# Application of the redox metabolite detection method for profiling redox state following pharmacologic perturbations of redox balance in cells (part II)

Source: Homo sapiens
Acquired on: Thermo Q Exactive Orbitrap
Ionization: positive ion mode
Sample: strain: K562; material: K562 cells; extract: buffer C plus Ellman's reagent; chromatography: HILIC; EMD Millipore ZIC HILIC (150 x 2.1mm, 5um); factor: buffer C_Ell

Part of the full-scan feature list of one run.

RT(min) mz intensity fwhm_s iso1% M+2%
3.33 158.165 1.1e5 41 - -
3.36 173.103 5.2e5 15 - -
3.36 228.195 2.7e5 81 - -
3.36 264.202 2.4e5 15 - -
3.36 204.123 2.2e5 24 - -
3.36 414.168 1.9e5 24 - -
3.36 236.171 1.5e5 13 - -
3.36 244.190 1.5e5 66 - -
3.36 252.053 1.4e5 11 - -
3.36 372.065 1.3e5 37 - -
3.36 498.879 1.2e5 26 - -
3.36 172.097 1.2e5 24 - -
3.36 399.249 1.0e5 39 - -
3.36 474.378 1.0e5 24 - -
3.36 328.011 9.3e4 22 - -
3.36 804.987 7.6e4 9 - -
3.36 752.555 4.9e4 11 - -
3.40 152.047 4.5e5 83 - -
3.40 472.915 4.0e5 17 - -
3.40 391.072 2.1e5 15 - -
3.40 340.267 1.9e5 41 - -
3.40 127.039 1.8e5 13 - -
3.40 314.195 1.8e5 26 - -
3.40 228.232 1.6e5 56 - -
3.40 158.117 1.1e5 28 - -
3.40 251.185 9.8e4 26 - -
3.40 281.294 9.8e4 24 - -
3.40 664.460 9.1e4 32 - -
3.40 218.138 5.4e4 11 - -
3.43 153.066 1.9e5 13 - -
3.43 358.233 1.6e5 51 - -
3.43 421.335 1.5e5 37 - -
3.43 147.076 1.4e5 17 - -
3.43 115.123 1.1e5 54 - -
3.43 171.076 1.0e5 9 - -
3.43 513.356 9.8e4 26 - -
3.43 912.844 9.7e4 15 - -
3.43 205.086 8.9e4 24 - -
3.43 336.325 8.8e4 11 - -
3.43 300.201 8.4e4 21 - -
3.43 143.154 8.2e4 28 - -
3.43 383.217 8.1e4 9 - -
3.43 507.201 6.3e4 9 - -
3.43 354.284 6.1e4 15 - -
3.47 375.098 8.7e5 24 - -
3.47 338.341 7.0e5 81 27 -
3.47 709.195 3.2e5 34 37 -
3.47 167.081 2.7e5 21 - -
3.47 229.154 2.4e5 45 - -
3.47 803.041 2.1e5 21 - -
3.47 464.373 1.9e5 51 - -
3.47 171.138 1.7e5 64 - -
3.47 645.064 1.7e5 9 - -
3.47 245.149 1.6e5 32 - -
3.47 356.115 1.3e5 23 - -
3.47 432.387 1.2e5 17 - -
3.47 460.269 1.1e5 41 - -
3.47 815.692 1.0e5 13 - -
3.47 394.352 9.4e4 22 - -
3.47 482.404 7.5e4 11 - -
3.51 88.076 2.6e5 68 - -
3.51 310.129 2.4e5 26 - -
3.51 910.847 2.2e5 26 - -
3.51 426.205 2.0e5 30 - -
3.51 279.158 1.9e5 54 - -
3.51 159.149 1.6e5 47 - -
3.51 331.108 1.6e5 23 - -
3.51 154.061 1.6e5 15 - -
3.51 399.127 1.6e5 15 - -
3.51 179.107 1.5e5 19 - -
3.51 532.439 1.3e5 43 - -
3.51 191.164 1.3e5 43 - -
3.51 145.170 1.3e5 37 - -
3.51 194.117 1.2e5 32 - -
3.51 286.103 1.2e5 13 - -
3.51 444.331 8.6e4 34 - -
3.54 137.046 7.5e5 17 - -
3.54 134.060 6.4e5 9 - -
3.54 428.275 2.5e5 49 - -
3.54 121.039 1.8e5 26 - -
3.54 83.060 1.7e5 36 - -
3.54 376.101 1.7e5 21 - -
3.54 139.050 1.4e5 21 - -
3.54 233.149 1.2e5 13 - -
3.54 664.017 9.3e4 9 - -
3.54 477.151 9.3e4 30 - -
3.54 147.091 8.5e4 19 - -
3.58 170.075 7.3e5 11 - -
3.58 170.089 4.3e5 9 - -
3.58 171.078 3.6e5 9 - -
3.58 124.076 2.7e5 15 - -
3.58 146.027 2.5e5 13 - -
3.58 170.071 1.9e5 13 - -
3.58 240.101 1.8e5 13 - -
3.58 916.832 1.8e5 19 - -
3.58 170.021 1.4e5 11 - -
3.58 142.086 1.3e5 17 - -
3.58 162.076 6.7e4 9 - -
3.61 153.074 7.7e5 11 - -
3.61 900.858 6.4e5 23 36 41
3.61 355.112 6.0e5 30 - -
3.61 113.071 5.3e5 13 - -
3.61 283.103 4.5e5 17 - -
3.61 599.057 4.3e5 26 - -
3.61 172.085 3.6e5 15 - -
3.61 473.973 3.4e5 21 - -
3.61 158.154 2.9e5 60 - -
3.61 355.121 2.7e5 28 - -
3.61 449.981 2.6e5 11 - -
3.61 478.000 2.2e5 26 - -
3.61 536.165 2.1e5 71 - -
3.61 199.169 1.2e5 56 - -
3.61 227.175 1.2e5 43 - -
3.61 896.847 1.2e5 17 - -
3.61 205.086 1.0e5 13 - -
3.65 881.875 6.8e5 21 43 -
3.65 118.122 4.5e5 15 - -
3.65 190.107 4.4e5 68 - -
3.65 312.130 3.4e5 15 - -
3.65 157.170 2.9e5 45 - -
3.65 876.919 2.4e5 19 52 -
3.65 122.096 2.2e5 60 - -
3.65 422.977 1.5e5 32 - -
3.65 208.169 1.1e5 51 - -
3.65 199.071 1.0e5 21 - -
3.65 141.138 9.9e4 9 - -
3.65 97.102 8.9e4 15 - -
3.68 662.020 6.1e5 23 23 -
3.68 473.980 3.0e5 9 - -
3.68 689.213 2.9e5 53 - -
3.68 533.017 2.3e5 15 - -
3.68 201.024 1.8e5 15 - -
3.68 97.653 1.7e5 19 - -
3.68 161.096 1.6e5 68 - -
3.68 473.963 1.3e5 15 - -
3.68 132.102 1.1e5 51 - -
3.68 118.501 8.6e4 15 - -
3.72 150.112 3.7e5 19 - -
3.72 894.849 3.2e5 19 - -
3.72 74.098 1.7e5 21 - -
3.72 97.651 1.5e5 19 - -
3.72 279.133 8.8e4 19 - -
3.72 145.170 8.0e4 9 - -
3.72 122.060 6.6e4 8 - -
3.75 532.014 7.3e5 28 - -
3.75 199.027 4.2e5 17 - -
3.75 143.081 3.7e5 13 - -
3.75 131.034 3.1e5 11 - -
3.75 868.885 2.5e5 11 - -
3.75 187.126 1.7e5 79 - -
3.75 523.955 1.6e5 23 - -
3.75 125.071 1.4e5 34 - -
3.75 183.078 1.3e5 58 - -
3.75 116.107 1.2e5 11 - -
3.75 241.154 1.2e5 45 - -
3.75 716.557 1.2e5 11 - -
3.79 502.040 5.2e5 28 21 -
3.79 428.951 3.9e5 28 - -
3.79 125.090 3.2e5 83 - -
3.79 111.493 2.5e5 32 - -
3.79 177.127 2.1e5 38 - -
3.79 630.047 1.5e5 8 - -
3.79 372.065 1.3e5 11 - -
3.79 560.469 1.1e5 8 - -
3.79 357.087 1.1e5 15 - -
3.79 158.081 1.0e5 11 - -
3.79 195.101 9.4e4 11 - -
3.79 120.055 8.5e4 19 - -
3.79 97.100 7.4e4 17 - -
3.79 87.623 6.6e4 8 - -
3.79 334.939 5.4e4 8 - -
3.82 449.968 9.9e5 30 - -
3.82 446.003 7.6e5 21 - -
3.82 445.936 5.1e5 21 - -
3.82 172.115 3.4e5 94 - -
3.82 214.091 3.2e5 81 - -
3.82 171.076 2.7e5 17 - -
3.82 440.267 2.3e5 36 - -
3.82 421.334 1.7e5 19 - -
3.82 194.117 1.5e5 25 - -
3.82 264.143 1.4e5 11 - -
3.82 730.536 1.3e5 13 - -
3.82 576.408 1.3e5 15 - -
3.82 235.169 1.2e5 8 - -
3.82 87.622 7.4e4 8 - -
3.82 81.394 7.3e4 15 - -
3.82 81.393 6.4e4 11 - -
3.86 226.180 2.6e5 75 - -
3.86 240.142 1.7e5 71 - -
3.86 705.581 8.7e4 11 - -
3.86 158.096 8.6e4 11 - -
3.86 87.398 8.2e4 21 - -
3.86 76.356 6.7e4 21 - -
3.89 335.089 4.6e5 25 - -
3.89 775.637 1.2e5 21 - -
3.89 328.011 9.7e4 21 - -
3.89 254.102 7.8e4 11 - -
3.89 143.154 7.5e4 11 - -
3.93 213.098 5.5e5 94 - -
3.93 817.931 5.5e5 28 - -
